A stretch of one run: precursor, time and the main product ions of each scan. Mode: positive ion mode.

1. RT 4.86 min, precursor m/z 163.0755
{105.0350, 43%}|{163.0721, 100%}

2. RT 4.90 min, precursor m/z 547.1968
{233.0802, 11%}|{234.0797, 3%}|{337.0105, 4%}|{337.1067, 100%}|{338.1072, 17%}|{339.1178, 6%}

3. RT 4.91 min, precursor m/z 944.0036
{233.0775, 3%}|{272.1950, 2%}|{337.1008, 13%}|{391.0346, 8%}|{401.2236, 3%}|{504.0820, 9%}|{569.0975, 5%}|{611.0665, 6%}|{633.0612, 11%}|{663.3507, 5%}|{674.3784, 7%}|{675.1281, 5%}|{707.8459, 5%}|{714.8212, 3%}|{732.2150, 6%}|{733.0276, 6%}|{746.2411, 5%}|{803.1440, 5%}|{847.1289, 9%}|{856.9307, 6%}|{901.8423, 5%}|{907.2946, 3%}|{932.1997, 2%}|{939.9821, 7%}|{944.0008, 100%}

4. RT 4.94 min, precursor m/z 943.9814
{166.0899, 36%}|{217.0897, 80%}|{249.1034, 69%}|{267.0530, 59%}|{320.9937, 34%}|{359.0067, 49%}|{406.7518, 54%}|{436.8582, 36%}|{445.2720, 72%}|{459.1456, 57%}|{515.1823, 87%}|{519.0198, 80%}|{549.5338, 34%}|{559.0807, 100%}|{626.0164, 25%}|{630.1201, 41%}|{647.0300, 79%}|{651.2923, 46%}|{663.3010, 28%}|{663.3813, 67%}|{678.0254, 56%}

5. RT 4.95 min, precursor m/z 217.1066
{104.9839, 11%}|{105.0326, 8%}|{116.9883, 14%}|{188.1586, 16%}|{196.9715, 16%}|{197.0123, 38%}|{199.1001, 12%}|{211.0294, 11%}|{215.0256, 21%}|{217.1073, 100%}

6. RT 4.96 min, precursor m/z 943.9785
{194.1334, 11%}|{270.1543, 15%}|{275.8489, 25%}|{287.1130, 14%}|{312.7890, 14%}|{321.1830, 13%}|{337.0463, 7%}|{337.0889, 13%}|{337.1169, 22%}|{365.1487, 16%}|{394.9506, 9%}|{396.4504, 6%}|{412.0699, 7%}|{467.0293, 14%}|{524.9323, 6%}|{535.3079, 12%}|{605.0423, 6%}|{628.7798, 5%}|{680.2163, 14%}|{713.0704, 11%}|{943.9860, 100%}

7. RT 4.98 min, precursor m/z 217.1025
{105.0342, 100%}|{106.0352, 20%}|{178.9884, 18%}|{196.8681, 14%}|{197.0180, 31%}|{215.0136, 29%}

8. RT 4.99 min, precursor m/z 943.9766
{233.0794, 59%}|{249.0741, 34%}|{317.1800, 15%}|{337.0813, 48%}|{337.6516, 100%}|{381.0187, 46%}|{382.8681, 38%}|{392.9835, 36%}|{393.1455, 55%}|{397.9758, 38%}|{410.9781, 45%}|{422.9786, 42%}|{435.0363, 42%}|{453.0749, 48%}|{491.1610, 26%}|{523.7441, 36%}|{529.1160, 29%}|{666.3602, 28%}|{783.2538, 27%}|{795.1595, 37%}|{902.0803, 12%}|{903.0645, 32%}|{910.6082, 15%}|{927.9605, 20%}|{933.2576, 14%}|{940.6771, 20%}

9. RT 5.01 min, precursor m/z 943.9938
{180.0826, 8%}|{283.1544, 5%}|{365.0349, 8%}|{365.1202, 6%}|{366.1252, 4%}|{391.0482, 4%}|{436.0443, 3%}|{445.0782, 3%}|{627.1578, 7%}|{628.8165, 7%}|{663.3544, 10%}|{675.0457, 5%}|{717.4296, 4%}|{729.2947, 4%}|{785.0939, 6%}|{788.8796, 2%}|{790.9719, 5%}|{827.3665, 5%}|{828.2309, 6%}|{899.9911, 3%}|{943.9921, 100%}

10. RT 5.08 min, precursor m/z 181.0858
{97.9590, 22%}|{147.1107, 13%}|{165.0578, 19%}|{176.0875, 8%}|{181.0819, 100%}

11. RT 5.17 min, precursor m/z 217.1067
{105.0342, 100%}|{140.0155, 15%}|{160.9888, 52%}|{178.9977, 35%}|{197.0060, 11%}|{198.1660, 4%}|{215.0107, 22%}|{217.1031, 66%}

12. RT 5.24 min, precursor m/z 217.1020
{81.9502, 7%}|{82.0309, 7%}|{105.0352, 77%}|{122.8649, 4%}|{160.9917, 36%}|{185.0534, 21%}|{195.0553, 45%}|{197.0199, 19%}|{201.1305, 15%}|{206.9937, 8%}|{211.0324, 25%}|{215.0283, 34%}|{217.1033, 100%}

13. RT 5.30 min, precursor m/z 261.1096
{242.1503, 3%}|{261.1096, 100%}

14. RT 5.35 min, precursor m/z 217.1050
{105.0282, 100%}|{184.0802, 25%}|{194.0021, 36%}|{197.0104, 33%}|{213.9500, 8%}|{215.0289, 27%}

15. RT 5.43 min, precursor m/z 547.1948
{233.0730, 11%}|{234.0735, 4%}|{337.0123, 4%}|{337.1044, 100%}|{338.0544, 2%}|{338.1068, 15%}|{339.1084, 4%}

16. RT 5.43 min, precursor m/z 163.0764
{102.0127, 43%}|{105.0328, 100%}|{105.0838, 14%}|{106.0370, 43%}

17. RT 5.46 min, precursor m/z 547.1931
{233.0819, 19%}|{234.0865, 3%}|{271.0271, 2%}|{313.0073, 2%}|{337.1014, 100%}|{338.1040, 27%}|{338.7657, 2%}|{339.1105, 5%}|{420.0940, 2%}

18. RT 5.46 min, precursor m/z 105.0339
{105.0093, 13%}|{105.0309, 100%}

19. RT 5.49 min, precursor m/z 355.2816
{149.0554, 15%}|{163.0692, 18%}|{192.0127, 11%}|{193.1650, 11%}|{225.1489, 13%}|{230.1353, 13%}|{267.0561, 8%}|{295.2918, 11%}|{311.0537, 10%}|{353.0983, 15%}|{355.2792, 100%}

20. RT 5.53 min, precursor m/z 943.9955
{95.0295, 21%}|{117.0713, 13%}|{233.0717, 11%}|{316.9717, 11%}|{337.1131, 18%}|{337.1919, 9%}|{338.1167, 15%}|{340.2040, 10%}|{368.9169, 13%}|{395.0433, 7%}|{422.0413, 10%}|{433.0806, 10%}|{441.0416, 3%}|{461.0038, 8%}|{476.9991, 6%}|{481.0547, 13%}|{491.2010, 9%}|{512.8900, 9%}|{534.9664, 7%}|{601.2498, 6%}|{611.1096, 5%}|{632.0466, 13%}|{671.0060, 13%}|{941.0736, 6%}|{943.9909, 100%}

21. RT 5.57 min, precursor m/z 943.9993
{207.1134, 46%}|{337.1190, 87%}|{340.9869, 23%}|{341.2191, 18%}|{365.1347, 68%}|{391.1240, 26%}|{459.1277, 100%}|{482.3113, 22%}|{501.2227, 49%}|{512.3415, 57%}|{523.0925, 40%}|{527.1755, 50%}|{536.9118, 20%}|{541.3091, 44%}|{556.9917, 38%}|{589.2034, 41%}|{597.3865, 51%}|{605.0037, 41%}|{629.9326, 21%}|{747.0276, 43%}|{813.0052, 63%}|{839.0364, 43%}|{902.9897, 45%}

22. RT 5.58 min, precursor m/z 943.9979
{241.0157, 43%}|{283.0544, 48%}|{294.3275, 23%}|{309.8805, 19%}|{310.8773, 59%}|{365.1308, 100%}|{366.1364, 33%}|{376.0166, 21%}|{472.0859, 33%}|{518.1138, 36%}|{598.9891, 19%}|{626.1559, 41%}|{635.3334, 52%}|{733.0352, 45%}|{734.2145, 31%}|{772.7978, 39%}|{789.9321, 34%}|{814.0413, 29%}

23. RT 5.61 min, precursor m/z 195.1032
{95.0471, 24%}|{97.0603, 22%}|{125.0831, 22%}|{131.9509, 25%}|{136.0537, 24%}|{147.0359, 21%}|{195.1041, 100%}

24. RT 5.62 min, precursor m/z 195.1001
{121.0759, 9%}|{154.9713, 36%}|{172.9725, 24%}|{178.9782, 31%}|{179.0847, 40%}|{195.1023, 100%}

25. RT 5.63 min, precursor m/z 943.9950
{233.0757, 11%}|{257.0717, 18%}|{295.0143, 11%}|{362.0144, 17%}|{417.6880, 7%}|{420.9137, 10%}|{476.0162, 8%}|{612.0002, 12%}|{634.1495, 10%}|{646.2952, 8%}|{663.3554, 5%}|{713.0234, 5%}|{807.1573, 9%}|{924.9678, 5%}|{944.0010, 100%}

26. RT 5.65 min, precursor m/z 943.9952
{267.0235, 19%}|{290.9205, 48%}|{337.1202, 100%}|{365.1320, 92%}|{438.1960, 73%}|{447.9498, 38%}|{469.0599, 45%}|{479.2125, 86%}|{479.4673, 19%}|{531.2823, 56%}|{582.0027, 34%}|{597.0981, 38%}|{664.3534, 67%}|{679.0216, 22%}|{740.0694, 59%}|{754.0962, 38%}|{942.3006, 36%}

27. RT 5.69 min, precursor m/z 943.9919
{119.0909, 9%}|{189.0175, 19%}|{285.0729, 11%}|{345.0641, 10%}|{345.2198, 10%}|{387.2056, 8%}|{486.3752, 6%}|{569.0037, 4%}|{592.0154, 6%}|{603.0264, 5%}|{645.2003, 13%}|{732.1783, 13%}|{881.3779, 6%}|{883.1337, 14%}|{934.3812, 7%}|{944.0018, 100%}

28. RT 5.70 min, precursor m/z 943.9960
{117.0718, 76%}|{154.9124, 40%}|{200.9257, 21%}|{327.2187, 18%}|{335.1907, 78%}|{337.0996, 100%}|{337.9188, 34%}|{347.8548, 37%}|{356.1764, 35%}|{377.1567, 43%}|{391.0922, 48%}|{555.2535, 62%}|{587.1301, 72%}|{594.9832, 37%}|{629.7812, 37%}|{663.2509, 19%}|{691.0704, 49%}|{706.4471, 39%}|{736.9655, 27%}|{772.4867, 37%}|{815.9365, 40%}|{818.1074, 33%}|{868.2888, 30%}

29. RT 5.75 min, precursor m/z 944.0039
{254.0729, 6%}|{282.1208, 8%}|{293.2318, 3%}|{339.2011, 7%}|{369.2104, 11%}|{376.9908, 8%}|{387.1860, 5%}|{419.9427, 11%}|{423.0111, 10%}|{453.3022, 4%}|{553.0713, 3%}|{573.2883, 8%}|{593.3054, 4%}|{628.8910, 5%}|{633.0220, 9%}|{653.3071, 10%}|{659.0236, 3%}|{663.3587, 6%}|{670.0641, 10%}|{735.3059, 4%}|{783.4528, 6%}|{788.9634, 7%}|{901.9829, 6%}|{903.0141, 13%}|{943.9925, 100%}

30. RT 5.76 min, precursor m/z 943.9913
{95.0860, 10%}|{193.0774, 13%}|{221.1157, 7%}|{247.0913, 20%}|{273.0172, 9%}|{299.0186, 11%}|{337.0983, 11%}|{361.2023, 11%}|{542.3445, 13%}|{601.0195, 11%}|{626.7458, 6%}|{631.2290, 5%}|{633.3179, 8%}|{644.5502, 4%}|{664.2973, 12%}|{707.4117, 9%}|{740.8298, 6%}|{810.3592, 11%}|{839.2943, 7%}|{840.3285, 5%}|{941.6680, 15%}|{944.0024, 100%}

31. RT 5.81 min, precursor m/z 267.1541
{97.9455, 30%}|{98.0973, 22%}|{117.0961, 21%}|{137.1305, 20%}|{213.1194, 25%}|{231.1278, 17%}|{249.1481, 22%}|{265.1024, 20%}|{265.2456, 29%}|{267.1533, 100%}

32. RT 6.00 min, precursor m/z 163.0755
{104.9779, 7%}|{105.0321, 36%}|{105.1835, 8%}|{163.0724, 100%}

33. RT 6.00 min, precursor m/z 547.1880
{131.9808, 2%}|{233.0770, 15%}|{337.1061, 100%}|{338.0288, 3%}|{338.0698, 4%}|{338.1070, 11%}

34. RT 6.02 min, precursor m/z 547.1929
{233.0765, 14%}|{234.0831, 3%}|{337.0227, 3%}|{337.1020, 100%}|{338.1039, 24%}|{339.1127, 6%}

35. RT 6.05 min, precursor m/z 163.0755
{105.0210, 17%}|{105.0360, 56%}|{163.0730, 100%}

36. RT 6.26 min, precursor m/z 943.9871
{196.1052, 12%}|{244.1568, 3%}|{249.1677, 5%}|{250.8870, 6%}|{295.7172, 3%}|{303.1475, 6%}|{311.2172, 13%}|{337.0523, 8%}|{337.0927, 9%}|{338.0428, 8%}|{343.2205, 6%}|{361.1127, 12%}|{395.0411, 4%}|{410.8356, 6%}|{419.1080, 6%}|{455.3238, 9%}|{478.0979, 6%}|{484.0275, 7%}|{558.9232, 6%}|{582.0276, 6%}|{601.8953, 4%}|{602.2484, 4%}|{618.0955, 5%}|{629.0972, 7%}|{649.0733, 6%}|{739.0431, 6%}|{943.9885, 100%}

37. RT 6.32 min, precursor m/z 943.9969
{97.0617, 23%}|{143.0496, 14%}|{224.1435, 9%}|{264.9290, 25%}|{278.1534, 12%}|{367.1641, 17%}|{394.8746, 8%}|{403.1008, 13%}|{466.9351, 7%}|{513.1857, 14%}|{543.2900, 8%}|{546.1168, 4%}|{605.0807, 3%}|{632.1390, 9%}|{938.2297, 6%}|{939.3356, 16%}|{943.9834, 100%}

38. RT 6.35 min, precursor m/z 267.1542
{79.0570, 12%}|{102.0577, 13%}|{231.0938, 13%}|{249.1561, 14%}|{250.1571, 16%}|{267.1531, 100%}

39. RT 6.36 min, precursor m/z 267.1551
{249.2099, 51%}|{249.8076, 16%}|{251.1189, 100%}|{251.1838, 62%}

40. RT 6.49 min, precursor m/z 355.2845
{124.0793, 75%}|{160.9825, 98%}|{163.0395, 89%}|{163.0762, 68%}|{215.0178, 100%}|{291.1538, 83%}|{316.3148, 23%}|{331.2912, 100%}|{336.2542, 75%}|{353.0487, 85%}|{353.0949, 92%}|{353.2730, 34%}

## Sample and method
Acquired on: maXis
Run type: blank
Method: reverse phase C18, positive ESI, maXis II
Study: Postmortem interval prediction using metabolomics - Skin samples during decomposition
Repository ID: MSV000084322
